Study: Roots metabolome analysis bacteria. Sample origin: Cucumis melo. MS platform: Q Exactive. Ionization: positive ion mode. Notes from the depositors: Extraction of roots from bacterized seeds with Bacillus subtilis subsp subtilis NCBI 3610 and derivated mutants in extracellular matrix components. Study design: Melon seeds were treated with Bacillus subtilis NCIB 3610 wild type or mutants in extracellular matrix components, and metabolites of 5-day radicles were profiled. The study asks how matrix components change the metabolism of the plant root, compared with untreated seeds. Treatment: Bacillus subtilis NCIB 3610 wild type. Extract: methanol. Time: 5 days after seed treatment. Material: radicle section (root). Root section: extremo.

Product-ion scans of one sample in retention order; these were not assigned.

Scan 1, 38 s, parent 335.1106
335.1105 100
284.9562 4
275.8873 4
244.7912 4
243.9874 4
217.8061 3
180.9689 3
138.0631 48
137.0596 38
134.1530 3

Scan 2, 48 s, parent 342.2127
342.2116 18
135.1016 100
117.0913 6
89.0597 15

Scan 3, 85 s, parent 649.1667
483.1175 8
441.1065 7
353.0761 55
345.7807 3
335.0647 32
306.2196 3
275.0449 34
251.0424 4
233.0332 18
219.0174 23
177.0073 38
158.9967 100
116.9859 5
107.0492 29
98.9754 28

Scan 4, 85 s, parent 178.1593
178.1591 100
172.9528 40
158.9300 2
154.9419 10
131.9742 4
119.0492 37
91.0542 10
88.0216 9

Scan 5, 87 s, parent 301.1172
301.1186 100
283.1064 13
171.0564 1
152.0320 15
151.0478 5
133.0648 4
124.0368 1
97.1265 1
79.9218 1

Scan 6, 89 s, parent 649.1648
483.1180 18
482.3614 5
441.1074 20
433.2594 5
381.0675 5
353.0760 36
335.0645 28
275.0442 26
233.0339 31
219.0181 29
188.0764 4
177.0074 38
158.9966 100
116.9861 4
107.0490 29
98.9754 28

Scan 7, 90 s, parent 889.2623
743.3611 2
736.8612 2
648.6147 3
502.4003 3
487.1127 11
459.0808 5
441.1078 12
383.0654 100
351.1960 2
317.3821 2
295.0338 40
277.0228 50
237.0289 12
219.0179 33
217.0024 3
201.0066 5
193.0020 10
174.9910 2
170.9976 4
158.8692 2
107.0492 27
98.9756 3

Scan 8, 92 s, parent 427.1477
427.1478 57
321.1048 8
320.1046 3
311.0999 8
187.0464 7
186.0453 4
185.0424 11
159.0518 21
158.0507 22
157.0474 62
129.0313 6
109.0556 11
108.0526 32
107.0492 100

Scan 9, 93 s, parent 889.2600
487.1116 10
459.0831 7
441.1074 9
383.0655 100
381.0720 2
295.0338 36
277.0227 35
247.0107 2
239.0231 3
237.0288 9
219.0179 28
217.0027 2
201.0065 5
193.0021 14
189.0072 3
174.9917 6
170.9973 3
107.0493 23

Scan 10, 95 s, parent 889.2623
487.1134 9
459.0802 7
441.1086 13
383.0654 100
325.0603 2
307.0466 3
295.0338 40
277.0233 41
239.0234 6
237.0281 13
219.0178 30
201.0075 6
193.0023 15
174.9916 6
170.9968 5
107.0493 27

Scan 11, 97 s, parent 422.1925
109.0549 11
108.0526 37
107.0492 100

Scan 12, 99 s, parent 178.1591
178.1590 100
172.9525 24
169.7920 2
155.9458 2
154.9413 8
136.9310 3
131.9741 3
119.0492 31
118.9044 2
91.0543 12
88.0216 11
76.9616 2

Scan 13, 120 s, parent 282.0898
282.0899 100
214.1177 9
207.0428 52
206.0391 51
205.0476 4
204.0452 1
159.0107 16
158.0071 23
126.0939 1
125.0908 25
124.0871 25
122.0711 2
120.0464 1
111.0632 1
109.0477 13
108.0444 14
92.0496 2

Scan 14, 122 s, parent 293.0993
293.0998 100
260.1545 5
91.0218 4

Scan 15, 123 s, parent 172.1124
172.1123 100
148.9772 20
130.9666 11
112.0838 2
107.9504 2
89.0710 6

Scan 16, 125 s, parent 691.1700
539.1290 3
525.1282 13
483.1208 12
395.0869 22
391.0909 6
377.0761 61
363.0615 3
349.0821 11
335.0636 10
331.0697 9
317.0546 68
303.0381 7
279.0534 6
275.0440 53
265.0382 7
261.0280 25
257.0334 66
247.0493 10
237.0283 4
233.0335 50
219.0180 35
215.0228 18
205.0179 5
201.0074 57
191.0228 33
182.9952 5
177.0074 19
173.0124 100
171.0331 3
158.9967 31
149.0123 9
131.0018 14
116.9861 11
112.9911 12
107.0492 59
98.9754 17

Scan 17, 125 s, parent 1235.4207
629.2060 84
523.1638 2
361.1110 100
245.0633 80
185.0421 2
108.0524 2
107.0492 47

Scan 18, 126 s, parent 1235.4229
629.2061 93
361.1113 100
245.0635 77
107.0493 38

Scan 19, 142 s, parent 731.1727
575.0248 6
548.7733 6
497.7957 6
391.0935 9
389.0370 6
377.0760 10
349.0822 27
331.0720 10
319.9066 7
317.0540 43
275.0432 46
261.0269 15
257.0342 60
247.0487 5
233.0345 38
231.0157 6
219.0184 26
203.9402 6
201.0071 44
191.0234 34
187.0269 6
177.0072 23
173.0125 100
165.8568 5
158.9968 22
149.0127 6
131.0019 24
112.9911 10
98.9750 9
75.9832 6

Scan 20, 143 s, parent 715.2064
715.2068 28
671.2075 10
556.9578 2
526.3260 2
361.1110 96
338.8530 2
245.0635 100
224.8066 2
107.0491 29

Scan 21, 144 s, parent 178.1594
178.1590 100
172.9523 23
170.9726 3
154.9419 6
119.0493 40
91.0542 14
88.0217 19
81.9592 2

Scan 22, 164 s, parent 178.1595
178.1591 100
172.9527 4
162.1243 1
159.9360 1
154.9421 1
149.1199 2
146.9922 1
135.1040 1
121.0890 1
119.0491 10
119.0235 1
91.0544 4
88.0216 5

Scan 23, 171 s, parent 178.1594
178.1591 100
172.9524 42
131.9737 10
119.0492 91
91.0542 39
88.0217 45

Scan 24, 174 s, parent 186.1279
186.1275 100
163.0028 20
162.0066 4
144.9913 5
143.9964 5
135.0077 7
102.9703 7
85.9631 8
84.9599 56

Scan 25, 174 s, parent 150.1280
150.1278 100
122.0195 2
121.0887 2
108.0586 1
106.0369 14
105.0331 2
78.0474 1

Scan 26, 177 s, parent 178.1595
178.1591 100
172.9523 4
150.0266 1
131.9742 1
121.0884 1
119.0494 14
91.0542 5
88.0216 4

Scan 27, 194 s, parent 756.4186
629.6234 5
595.1428 6
593.5776 5
520.3271 5
499.3053 100
481.2961 19
387.2181 6
312.0090 5
307.1718 5
283.1705 8
255.8597 5
186.8135 5
184.0736 57
170.1175 5
123.0797 4
111.0804 18

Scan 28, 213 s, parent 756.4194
744.1662 4
562.2331 5
510.0830 4
499.3043 36
481.2942 100
463.2839 23
445.2745 6
428.3309 5
421.2740 5
343.7637 4
271.9001 4
189.1262 6
184.0738 41
161.0961 15
147.1168 4
137.0964 4
135.0802 4
130.8987 4
111.0803 7
97.0647 6
95.0493 19
82.9663 3

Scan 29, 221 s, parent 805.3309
759.3274 77
745.3132 60
733.9462 5
717.3193 61
699.3007 31
639.2829 5
559.2192 7
537.2486 5
519.2419 6
459.2080 6
441.1931 8
433.1929 10
415.1766 16
401.1629 5
399.1837 9
385.1165 14
367.1063 10
341.0913 43
241.0744 7
239.0595 10
237.0280 93
223.7426 4
219.0176 100
215.0591 32
213.0434 23
197.0491 6
151.1683 4
130.1390 4
98.9753 7

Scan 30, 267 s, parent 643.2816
615.2853 41
601.2652 17
597.2731 100
583.2572 43
580.1636 3
503.5674 4
435.7442 4
431.1754 11
415.1812 6
399.1886 4
283.0861 7
241.0747 17
223.0640 3
215.0592 14
213.0433 32
197.0474 3
192.1756 3
181.0777 3
98.9756 5

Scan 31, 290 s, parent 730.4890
601.5155 8
316.2844 100
298.2746 13
280.2632 11
134.9817 3
121.1009 2
107.0857 2
95.0856 3
81.0700 2

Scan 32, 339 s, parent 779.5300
779.5320 3
667.5306 20
389.3032 2
387.2904 18
337.2741 2
331.2635 22
289.2173 2
288.8571 2
205.1586 3
185.0769 12
184.0732 100
179.1435 2
177.1280 3
175.1483 3
146.9819 2
124.9998 4
113.0003 6
105.0697 2
95.0857 3
86.0965 8
81.0699 3

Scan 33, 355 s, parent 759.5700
186.0783 8
185.0772 18
184.0735 100
125.0000 9
87.0999 2
86.0965 14

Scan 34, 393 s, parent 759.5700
186.0783 6
185.0773 19
184.0734 100
125.0000 7
86.0965 10

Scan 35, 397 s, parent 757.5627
757.5581 2
600.5080 3
185.0769 15
184.0734 100
124.9998 7
86.0965 12

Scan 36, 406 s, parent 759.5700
186.0777 9
185.0771 18
184.0734 100
124.9998 8
87.0997 2
86.0966 20

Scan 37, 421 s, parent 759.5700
186.0770 9
185.0770 23
184.0735 100
124.9999 5
86.0966 12

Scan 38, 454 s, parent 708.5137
663.4543 48
607.3915 66
596.4742 12
551.3288 55
495.2661 100
439.2034 52
383.1411 30
327.0787 13
134.9816 8

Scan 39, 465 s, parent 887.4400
573.4854 8
469.1450 23
465.1674 2
333.1510 100
331.1342 13
329.1214 4
314.9549 4
313.2730 10
281.0995 2
268.9515 2
226.9402 7
81.0701 4
